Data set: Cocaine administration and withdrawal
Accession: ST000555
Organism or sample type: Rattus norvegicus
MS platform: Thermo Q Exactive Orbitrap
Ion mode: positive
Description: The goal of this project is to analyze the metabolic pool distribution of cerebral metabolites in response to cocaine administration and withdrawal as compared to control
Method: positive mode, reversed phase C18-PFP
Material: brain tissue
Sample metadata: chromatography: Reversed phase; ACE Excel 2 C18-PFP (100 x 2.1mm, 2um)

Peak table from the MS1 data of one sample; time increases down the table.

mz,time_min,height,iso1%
783.5,4.03,2.9e4,50
863.6,4.03,2.7e4,-
788.8,4.04,4.9e4,-
803.1,4.04,4.4e4,69
570.3,4.04,4.0e4,-
957.9,4.04,3.8e4,-
580.1,4.04,3.6e4,-
874.2,4.04,2.8e4,-
906.8,4.04,2.7e4,-
568.9,4.04,6.6e4,-
560.3,4.04,4.6e4,-
956.9,4.04,3.9e4,-
907.5,4.04,3.1e4,-
996.3,4.04,3.0e4,-
726.6,4.04,2.8e4,-
895.7,4.04,2.6e4,-
869.5,4.04,2.6e4,-
119.1,4.05,6.5e4,-
957.5,4.05,6.3e4,31
916.9,4.05,3.9e4,-
951.8,4.05,3.9e4,62
906.2,4.05,3.2e4,-
870.5,4.05,3.1e4,-
334.1,4.05,2.7e4,-
943.5,4.06,2.8e4,-
940.1,4.06,8.7e4,-
929.0,4.06,4.5e4,-
941.6,4.06,3.8e4,39
935.2,4.06,3.1e4,-
592.8,4.06,3.0e4,-
997.2,4.06,2.9e4,68
951.4,4.06,2.7e4,-
963.1,4.06,2.7e4,-
405.8,4.07,9.1e4,-
380.2,4.07,5.6e4,26
939.7,4.07,4.9e4,-
952.4,4.07,3.7e4,-
946.4,4.07,3.5e4,87
717.6,4.07,3.3e4,-
592.4,4.07,3.1e4,-
